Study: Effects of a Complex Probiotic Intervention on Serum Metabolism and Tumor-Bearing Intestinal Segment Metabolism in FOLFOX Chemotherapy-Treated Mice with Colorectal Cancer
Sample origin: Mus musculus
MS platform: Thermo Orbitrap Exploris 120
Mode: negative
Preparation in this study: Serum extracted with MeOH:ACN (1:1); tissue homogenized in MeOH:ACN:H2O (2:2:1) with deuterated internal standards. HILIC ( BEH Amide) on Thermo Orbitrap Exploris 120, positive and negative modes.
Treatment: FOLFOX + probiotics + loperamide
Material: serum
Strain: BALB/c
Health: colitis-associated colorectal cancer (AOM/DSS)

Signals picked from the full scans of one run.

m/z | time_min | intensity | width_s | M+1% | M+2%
528.836 | 0.09 | 2.7e4 | 8 | - | -
491.805 | 0.17 | 2.7e4 | 4 | - | -
248.972 | 0.19 | 2.2e5 | 2 | - | -
248.988 | 0.22 | 2.1e6 | 4 | - | -
73.029 | 0.22 | 9.7e5 | 6 | - | -
377.068 | 0.23 | 2.0e6 | 3 | - | -
229.016 | 0.23 | 1.7e6 | 3 | - | -
351.052 | 0.23 | 1.3e6 | 4 | - | -
230.012 | 0.24 | 1.4e6 | 3 | - | -
261.043 | 0.24 | 1.4e6 | 4 | - | -
202.018 | 0.24 | 1.1e6 | 5 | - | -
253.017 | 0.25 | 1.5e6 | 4 | - | -
261.006 | 0.26 | 1.9e6 | 3 | - | -
602.479 | 0.27 | 2.1e6 | 3 | - | -
511.344 | 0.27 | 1.8e6 | 3 | - | -
294.004 | 0.27 | 1.7e6 | 3 | - | -
257.138 | 0.29 | 1.9e6 | 4 | - | -
146.965 | 0.34 | 2.1e6 | 3 | - | -
1086.804 | 0.35 | 2.0e6 | 3 | 65 | -
1090.835 | 0.35 | 2.0e6 | 3 | - | -
429.284 | 0.35 | 1.8e6 | 5 | - | -
1060.791 | 0.35 | 1.8e6 | 3 | - | -
1084.791 | 0.36 | 1.5e6 | 3 | - | -
1112.819 | 0.36 | 1.3e6 | 3 | - | -
220.975 | 0.38 | 1.6e6 | 3 | - | -
605.454 | 0.38 | 1.6e6 | 5 | - | -
547.471 | 0.40 | 1.9e6 | 5 | - | -
215.001 | 0.41 | 1.1e6 | 10 | - | -
179.988 | 0.41 | 1.1e6 | 4 | - | -
857.512 | 0.43 | 2.1e6 | 2 | - | -
401.229 | 0.43 | 1.9e6 | 2 | - | -
291.195 | 0.43 | 1.5e6 | 3 | - | -
831.498 | 0.43 | 1.5e6 | 3 | - | -
749.525 | 0.43 | 1.5e6 | 5 | - | -
205.035 | 0.43 | 1.4e6 | 5 | - | -
263.164 | 0.44 | 1.1e6 | 7 | - | -
235.133 | 0.44 | 8.1e5 | 3 | - | -
211.133 | 0.44 | 5.8e5 | 3 | - | -
505.425 | 0.44 | 5.7e5 | 3 | - | -
219.175 | 0.44 | 4.4e5 | 9 | - | -
555.440 | 0.45 | 2.0e6 | 3 | 34 | -
279.159 | 0.45 | 1.7e6 | 3 | - | -
815.527 | 0.45 | 1.4e6 | 2 | - | -
164.035 | 0.45 | 9.9e5 | 3 | - | -
447.346 | 0.45 | 7.6e5 | 3 | - | -
872.691 | 0.45 | 6.5e5 | 7 | - | -
243.991 | 0.45 | 6.3e5 | 3 | - | -
794.545 | 0.45 | 5.5e5 | 5 | - | -
445.330 | 0.45 | 5.3e5 | 5 | - | -
870.676 | 0.45 | 4.7e5 | 5 | - | -
475.377 | 0.45 | 4.6e5 | 6 | - | -
353.208 | 0.45 | 4.4e5 | 3 | - | -
1039.807 | 0.45 | 4.1e5 | 5 | - | -
1042.833 | 0.45 | 3.7e5 | 5 | - | -
196.028 | 0.46 | 1.1e6 | 3 | - | -
155.001 | 0.46 | 9.0e5 | 9 | - | -
553.373 | 0.46 | 7.9e5 | 3 | - | -
155.107 | 0.46 | 7.7e5 | 3 | - | -
347.185 | 0.46 | 6.3e5 | 4 | - | -
365.267 | 0.46 | 5.2e5 | 3 | - | -
253.180 | 0.46 | 4.7e5 | 4 | - | -
1014.803 | 0.46 | 4.2e5 | 5 | - | -
419.315 | 0.46 | 3.8e5 | 5 | - | -
429.299 | 0.47 | 1.5e6 | 3 | - | -
242.048 | 0.47 | 1.4e6 | 4 | - | -
725.555 | 0.47 | 9.5e5 | 3 | - | -
781.484 | 0.47 | 9.0e5 | 4 | - | -
737.556 | 0.47 | 8.3e5 | 2 | - | -
178.843 | 0.47 | 7.7e5 | 4 | - | -
529.424 | 0.47 | 6.1e5 | 6 | - | -
415.147 | 0.47 | 5.7e5 | 3 | - | -
286.958 | 0.47 | 4.2e5 | 3 | - | -
76.970 | 0.47 | 3.5e5 | 7 | - | -
215.164 | 0.48 | 1.8e6 | 3 | - | -
840.493 | 0.48 | 1.6e6 | 4 | 46 | -
182.824 | 0.48 | 1.2e6 | 3 | - | -
697.523 | 0.48 | 9.6e5 | 3 | 35 | -
153.019 | 0.48 | 9.6e5 | 4 | - | -
783.477 | 0.48 | 8.7e5 | 3 | 51 | -
862.479 | 0.48 | 8.4e5 | 4 | - | -
433.140 | 0.48 | 8.3e5 | 3 | - | -
180.841 | 0.48 | 8.0e5 | 4 | - | -
695.508 | 0.48 | 7.6e5 | 2 | - | -
987.639 | 0.48 | 7.6e5 | 4 | 81 | -
959.608 | 0.48 | 7.4e5 | 3 | - | -
890.508 | 0.48 | 7.2e5 | 4 | 56 | -
709.523 | 0.48 | 7.1e5 | 3 | - | -
711.537 | 0.48 | 6.5e5 | 3 | - | -
782.475 | 0.48 | 6.2e5 | 10 | - | -
338.269 | 0.48 | 6.0e5 | 3 | - | -
140.919 | 0.48 | 5.9e5 | 4 | - | -
961.622 | 0.48 | 5.7e5 | 3 | - | -
142.917 | 0.48 | 5.5e5 | 4 | - | -
284.960 | 0.48 | 4.6e5 | 3 | - | -
395.240 | 0.48 | 3.1e5 | 4 | - | -
129.091 | 0.49 | 2.1e6 | 3 | - | -
900.631 | 0.49 | 9.6e5 | 5 | 45 | 34
431.142 | 0.49 | 9.3e5 | 3 | - | -
860.478 | 0.49 | 7.1e5 | 5 | 40 | -
888.508 | 0.49 | 6.2e5 | 6 | 63 | -
80.920 | 0.49 | 6.2e5 | 3 | - | -
80.919 | 0.49 | 5.6e5 | 5 | - | -
156.990 | 0.49 | 5.4e5 | 9 | - | -
874.609 | 0.49 | 5.1e5 | 5 | 55 | -
197.042 | 0.49 | 4.0e5 | 4 | - | -
884.478 | 0.49 | 3.6e5 | 5 | - | -
886.481 | 0.49 | 3.4e5 | 5 | - | -
806.473 | 0.49 | 3.0e5 | 9 | - | -
199.133 | 0.49 | 2.9e5 | 7 | - | -
273.974 | 0.51 | 5.1e5 | 4 | - | -
792.530 | 0.51 | 4.7e5 | 5 | - | -
271.976 | 0.51 | 4.6e5 | 5 | - | -
258.963 | 0.51 | 4.5e5 | 4 | - | -
229.180 | 0.51 | 3.7e5 | 5 | - | -
222.764 | 0.51 | 3.4e5 | 5 | - | -
759.564 | 0.51 | 3.4e5 | 4 | - | -
145.014 | 0.51 | 2.6e5 | 4 | - | -
807.515 | 0.51 | 2.5e5 | 4 | - | -
871.687 | 0.52 | 1.1e6 | 7 | - | -
359.185 | 0.52 | 7.7e5 | 4 | - | -
312.253 | 0.52 | 7.5e5 | 3 | - | -
496.271 | 0.52 | 6.1e5 | 6 | - | -
473.362 | 0.52 | 5.5e5 | 4 | - | -
172.957 | 0.52 | 4.2e5 | 7 | - | -
429.284 | 0.52 | 3.8e5 | 5 | - | -
169.849 | 0.52 | 3.8e5 | 5 | - | -
224.762 | 0.52 | 3.5e5 | 5 | - | -
263.022 | 0.52 | 3.0e5 | 3 | - | -
1067.840 | 0.52 | 2.4e5 | 4 | - | -
80.965 | 0.52 | 1.8e5 | 5 | - | -
792.574 | 0.53 | 1.1e6 | 7 | 34 | -
217.002 | 0.53 | 9.1e5 | 7 | - | -
159.102 | 0.53 | 7.8e5 | 5 | - | -
168.102 | 0.53 | 7.5e5 | 3 | - | -
769.545 | 0.53 | 7.3e5 | 8 | 44 | -
531.298 | 0.53 | 7.0e5 | 5 | - | -
926.606 | 0.53 | 3.8e5 | 5 | - | -
233.154 | 0.53 | 3.4e5 | 6 | - | -
783.517 | 0.53 | 3.2e5 | 4 | - | -
83.013 | 0.53 | 2.9e5 | 4 | - | -
221.066 | 0.53 | 2.9e5 | 5 | - | -
908.676 | 0.54 | 1.8e6 | 3 | 49 | -
295.154 | 0.54 | 7.7e5 | 3 | - | -
227.164 | 0.54 | 3.2e5 | 5 | - | -
201.025 | 0.54 | 2.9e5 | 6 | - | -
167.851 | 0.54 | 2.4e5 | 6 | - | -
882.659 | 0.55 | 2.0e6 | 3 | - | -
912.572 | 0.55 | 1.6e6 | 3 | - | -
147.029 | 0.55 | 1.2e6 | 3 | - | -
164.035 | 0.55 | 7.8e5 | 4 | - | -
159.065 | 0.55 | 5.9e5 | 5 | - | -
241.143 | 0.55 | 5.5e5 | 12 | - | -
154.947 | 0.55 | 4.1e5 | 19 | - | -
912.509 | 0.55 | 3.9e5 | 5 | - | -
151.947 | 0.55 | 3.6e5 | 10 | - | -
914.508 | 0.55 | 2.8e5 | 4 | - | -
109.040 | 0.55 | 2.4e5 | 5 | - | -
99.179 | 0.56 | 1.8e6 | 3 | - | -
99.290 | 0.56 | 9.0e5 | 3 | - | -
209.081 | 0.56 | 7.6e5 | 3 | - | -
227.128 | 0.56 | 6.6e5 | 7 | - | -
457.331 | 0.56 | 6.4e5 | 3 | - | -
180.033 | 0.56 | 4.4e5 | 3 | - | -
255.087 | 0.56 | 4.3e5 | 4 | - | -
238.986 | 0.56 | 3.8e5 | 3 | - | -
897.595 | 0.56 | 3.6e5 | 6 | - | -
365.181 | 0.56 | 2.8e5 | 5 | - | -
299.221 | 0.56 | 2.4e5 | 4 | - | -
368.214 | 0.56 | 2.2e5 | 3 | - | -
86.172 | 0.57 | 2.0e6 | 3 | - | -
867.553 | 0.57 | 1.9e6 | 3 | - | -
577.481 | 0.57 | 1.7e6 | 6 | 39 | -
832.616 | 0.57 | 1.7e6 | 3 | - | -
96.175 | 0.57 | 1.6e6 | 3 | - | -
952.588 | 0.57 | 1.3e6 | 3 | - | -
788.557 | 0.57 | 1.3e6 | 3 | 58 | -
954.605 | 0.57 | 1.0e6 | 3 | - | -
85.836 | 0.57 | 8.2e5 | 3 | - | -
812.516 | 0.57 | 8.2e5 | 3 | - | -
89.175 | 0.57 | 7.7e5 | 4 | - | -
834.632 | 0.57 | 7.4e5 | 3 | - | -
862.556 | 0.57 | 6.8e5 | 3 | - | -
96.399 | 0.57 | 6.4e5 | 3 | - | -
573.450 | 0.57 | 6.3e5 | 11 | - | -
537.413 | 0.57 | 6.0e5 | 5 | - | -
89.399 | 0.57 | 5.8e5 | 4 | - | -
175.097 | 0.57 | 4.8e5 | 5 | - | -
798.541 | 0.57 | 4.6e5 | 3 | - | -
89.286 | 0.57 | 3.9e5 | 3 | - | -
293.086 | 0.57 | 3.8e5 | 7 | - | -
255.123 | 0.57 | 2.6e5 | 4 | - | -
770.509 | 0.58 | 2.1e6 | 3 | 54 | -
353.232 | 0.58 | 2.0e6 | 4 | 24 | -
810.505 | 0.58 | 1.8e6 | 4 | 48 | -
856.600 | 0.58 | 1.8e6 | 3 | 37 | -
86.284 | 0.58 | 1.7e6 | 4 | - | -
928.587 | 0.58 | 1.7e6 | 3 | 61 | -
83.505 | 0.58 | 1.5e6 | 3 | - | -
764.556 | 0.58 | 1.3e6 | 4 | 65 | -
924.557 | 0.58 | 1.1e6 | 3 | 82 | -
